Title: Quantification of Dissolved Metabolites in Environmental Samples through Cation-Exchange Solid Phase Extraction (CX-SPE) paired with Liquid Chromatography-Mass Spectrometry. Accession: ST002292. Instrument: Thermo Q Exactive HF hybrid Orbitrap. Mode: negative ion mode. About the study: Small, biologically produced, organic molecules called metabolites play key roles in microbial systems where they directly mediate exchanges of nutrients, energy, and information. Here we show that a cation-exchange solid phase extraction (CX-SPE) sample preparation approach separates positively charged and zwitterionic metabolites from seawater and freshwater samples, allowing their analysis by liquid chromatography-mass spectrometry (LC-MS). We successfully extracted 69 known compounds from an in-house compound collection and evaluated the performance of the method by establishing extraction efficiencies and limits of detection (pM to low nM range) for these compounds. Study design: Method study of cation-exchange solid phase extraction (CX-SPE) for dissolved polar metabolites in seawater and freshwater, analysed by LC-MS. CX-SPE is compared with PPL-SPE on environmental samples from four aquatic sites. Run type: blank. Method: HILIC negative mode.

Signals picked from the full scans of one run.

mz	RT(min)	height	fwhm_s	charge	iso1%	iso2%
149.024	2.01	5.4e4	7	-	-	-
121.065	2.01	4.9e4	7	-	-	-
187.097	2.03	3.1e5	9	-	-	-
199.097	2.03	1.9e5	28	-	-	-
180.033	2.03	1.8e5	5	-	-	-
215.002	2.03	1.2e5	7	-	-	-
167.836	2.03	6.0e4	18	-	-	-
127.039	2.03	6.0e4	13	-	-	-
136.051	2.04	2.7e5	7	-	-	-
150.049	2.04	1.5e5	8	-	-	-
269.103	2.04	4.4e4	21	-	-	-
193.018	2.06	9.5e4	5	-	-	-
150.001	2.06	5.6e4	7	-	-	-
186.113	2.07	2.9e5	7	-	-	-
125.076	2.07	1.2e5	4	-	-	-
239.001	2.07	1.0e5	10	-	-	-
171.012	2.07	9.6e4	7	-	-	-
198.023	2.09	2.2e5	7	-	-	-
133.065	2.09	1.1e5	27	-	-	-
204.066	2.09	1.0e5	7	-	-	-
304.066	2.09	5.4e4	5	-	-	-
87.019	2.09	4.8e4	19	-	-	-
226.010	2.10	2.7e5	7	-	-	-
214.145	2.10	1.3e5	7	-	-	-
229.018	2.10	9.7e4	7	-	-	-
164.035	2.10	7.2e4	8	-	-	-
177.055	2.10	6.5e4	29	-	-	-
160.076	2.10	6.4e4	12	-	-	-
182.020	2.10	6.3e4	6	-	-	-
152.022	2.10	6.0e4	5	-	-	-
212.879	2.10	5.6e4	8	-	-	-
125.006	2.10	5.0e4	7	-	-	-
151.051	2.10	4.1e4	14	-	-	-
181.025	2.10	4.0e4	5	-	-	-
196.007	2.12	2.8e5	5	-	-	-
163.040	2.12	2.6e5	6	-	-	-
219.057	2.12	9.4e4	9	-	-	-
227.002	2.12	7.4e4	5	-	-	-
358.957	2.12	6.8e4	6	-	-	-
85.999	2.12	6.5e4	7	-	-	-
221.154	2.12	5.9e4	15	-	-	-
225.077	2.12	5.0e4	15	-	-	-
211.276	2.12	4.3e4	7	-	-	-
181.991	2.13	3.0e5	6	-	-	-
185.990	2.13	2.1e5	6	-	-	-
61.116	2.13	1.4e5	5	-	-	-
187.061	2.13	1.3e5	32	-	-	-
138.954	2.13	1.0e5	9	-	-	-
271.192	2.13	1.0e5	8	-	-	-
396.080	2.13	9.0e4	4	-	-	-
168.102	2.13	7.4e4	8	-	-	-
144.066	2.13	6.5e4	7	-	-	-
135.593	2.13	5.9e4	5	-	-	-
91.039	2.13	4.8e4	26	-	-	-
181.086	2.13	4.5e4	14	-	-	-
261.114	2.13	4.5e4	9	-	-	-
215.082	2.13	3.7e4	4	-	-	-
135.091	2.15	2.2e5	9	-	-	-
137.060	2.15	1.0e5	6	-	-	-
98.955	2.15	9.2e4	10	-	-	-
336.402	2.15	4.8e4	6	-	-	-
260.130	2.15	3.7e4	14	-	-	-
213.023	2.17	2.5e5	6	-	-	-
214.018	2.18	3.1e5	5	-	-	-
127.076	2.18	2.4e5	12	-	-	-
100.960	2.18	1.0e5	7	-	-	-
128.034	2.18	8.4e4	26	-	-	-
151.092	2.18	7.7e4	7	-	-	-
120.045	2.18	5.8e4	9	-	-	-
153.071	2.18	5.0e4	4	-	-	-
182.082	2.18	4.8e4	15	-	-	-
198.150	2.18	4.1e4	6	-	-	-
247.081	2.20	3.4e5	7	-	-	-
228.034	2.20	3.3e5	6	-	-	-
218.050	2.20	1.1e5	14	-	-	-
104.993	2.20	9.3e4	5	-	-	-
197.062	2.20	6.3e4	7	-	-	-
141.019	2.20	5.3e4	8	-	-	-
250.145	2.20	4.2e4	9	-	-	-
205.050	2.21	7.3e4	11	-	-	-
174.970	2.21	6.6e4	5	-	-	-
151.076	2.21	5.3e4	15	-	-	-
241.218	2.21	4.8e4	10	-	-	-
110.939	2.21	3.9e4	17	-	-	-
147.067	2.23	3.0e5	4	-	-	-
122.035	2.23	2.8e5	4	-	-	-
186.078	2.23	2.7e5	7	-	-	-
185.082	2.23	2.6e5	7	-	-	-
192.043	2.23	2.5e5	5	2	29	-
93.000	2.23	2.3e5	4	-	-	-
177.078	2.23	2.2e5	5	-	-	-
152.038	2.23	2.1e5	4	-	-	-
135.067	2.23	2.0e5	4	-	-	-
108.056	2.23	2.0e5	4	-	-	-
146.072	2.23	1.8e5	6	-	-	-
90.009	2.23	1.8e5	7	-	-	-
108.019	2.23	1.8e5	4	-	-	-
116.024	2.23	1.6e5	5	-	-	-
149.046	2.23	1.6e5	4	-	-	-
162.078	2.23	1.5e5	7	-	-	-
149.024	2.23	1.5e5	4	-	-	-
104.024	2.23	1.1e5	7	-	-	-
225.161	2.23	1.0e5	6	-	-	-
84.044	2.23	8.7e4	5	-	-	-
385.093	2.23	8.0e4	4	-	-	-
115.998	2.23	6.6e4	7	-	-	-
108.044	2.23	6.5e4	7	-	-	-
242.105	2.23	6.1e4	6	-	-	-
176.082	2.23	4.6e4	12	-	-	-
243.100	2.23	4.3e4	5	-	-	-
109.941	2.23	4.3e4	27	-	-	-
205.109	2.23	4.1e4	9	-	-	-
125.899	2.23	3.8e4	7	-	-	-
227.105	2.23	3.7e4	6	-	-	-
127.039	2.24	3.2e5	5	-	-	-
201.113	2.24	2.0e5	7	-	-	-
166.081	2.24	2.0e5	4	-	-	-
155.071	2.24	1.7e5	6	-	-	-
256.029	2.24	1.6e5	7	-	-	-
215.092	2.24	1.4e5	7	-	-	-
125.060	2.24	1.4e5	6	-	-	-
151.039	2.24	1.3e5	6	-	-	-
220.062	2.24	1.2e5	8	-	-	-
224.093	2.24	1.2e5	9	-	-	-
184.062	2.24	1.1e5	10	-	-	-
119.049	2.24	9.9e4	3	-	-	-
220.098	2.24	9.8e4	7	-	-	-
152.071	2.24	9.2e4	25	-	-	-
149.076	2.24	9.0e4	4	-	-	-
179.071	2.24	7.9e4	5	-	-	-
222.077	2.24	7.2e4	10	-	-	-
211.097	2.24	6.8e4	19	-	-	-
126.055	2.24	6.7e4	8	-	-	-
153.031	2.24	6.7e4	7	-	-	-
214.109	2.24	6.3e4	6	-	-	-
209.129	2.24	6.2e4	4	-	-	-
174.055	2.24	6.0e4	8	-	-	-
196.098	2.24	5.8e4	17	-	-	-
310.130	2.24	5.6e4	17	-	-	-
215.010	2.24	4.7e4	34	-	-	-
217.072	2.24	4.7e4	5	-	-	-
126.904	2.24	4.5e4	50	-	-	-
226.108	2.26	3.3e5	5	-	-	-
192.066	2.26	2.9e5	5	-	-	-
235.025	2.26	2.8e5	4	-	-	-
161.081	2.26	2.7e5	5	-	-	-
185.045	2.26	2.4e5	6	-	-	-
206.082	2.26	2.3e5	4	-	-	-
113.060	2.26	2.1e5	5	-	-	-
164.071	2.26	1.9e5	5	-	-	-
170.082	2.26	1.9e5	6	-	-	-
141.055	2.26	1.8e5	5	-	-	-
226.018	2.26	1.7e5	4	-	-	-
150.055	2.26	1.6e5	4	-	-	-
214.002	2.26	1.6e5	4	-	-	-
203.093	2.26	1.6e5	6	-	-	-
97.065	2.26	1.6e5	4	-	-	-
201.077	2.26	1.5e5	8	-	-	-
83.049	2.26	1.3e5	5	-	-	-
171.029	2.26	1.3e5	6	-	-	-
233.103	2.26	1.2e5	6	-	-	-
189.113	2.26	1.2e5	5	-	-	-
175.097	2.26	1.1e5	7	-	-	-
111.044	2.26	1.1e5	4	-	-	-
113.023	2.26	1.0e5	6	-	-	-
217.108	2.26	1.0e5	7	-	-	-
392.110	2.26	9.9e4	4	-	-	-
140.071	2.26	9.7e4	37	-	-	-
168.030	2.26	9.7e4	5	-	-	-
99.044	2.26	9.7e4	8	-	-	-
172.097	2.26	9.6e4	7	-	-	-
153.055	2.26	8.2e4	4	-	-	-
99.081	2.26	8.1e4	7	-	-	-
121.577	2.26	7.7e4	4	-	-	-
184.098	2.26	6.7e4	5	-	-	-
85.065	2.26	6.2e4	5	-	-	-
231.088	2.26	6.0e4	10	-	-	-
178.050	2.26	5.6e4	7	-	-	-
154.050	2.26	5.2e4	4	-	-	-
109.065	2.26	4.9e4	4	-	-	-
313.176	2.26	4.8e4	4	-	-	-
110.060	2.26	4.2e4	7	-	-	-
277.145	2.26	3.7e4	7	-	-	-
196.054	2.27	1.6e5	5	-	-	-
312.172	2.27	1.3e5	6	-	-	-
151.006	2.27	1.0e5	14	-	-	-
170.004	2.27	9.7e4	4	-	-	-
136.040	2.27	6.9e4	6	-	-	-
148.076	2.27	6.7e4	4	-	-	-
182.904	2.27	5.4e4	7	-	-	-
124.039	2.27	4.7e4	6	-	-	-
181.025	2.27	4.4e4	7	-	-	-
122.024	2.29	4.5e4	6	-	-	-
143.034	2.31	1.2e5	45	-	-	-
88.987	2.31	5.0e4	14	-	-	-
85.028	2.32	3.3e5	412	-	-	-
227.129	2.32	1.9e5	7	-	-	-
133.991	2.32	8.2e4	12	-	-	-
103.039	2.32	3.7e4	20	-	-	-
166.014	2.34	5.5e4	14	-	-	-
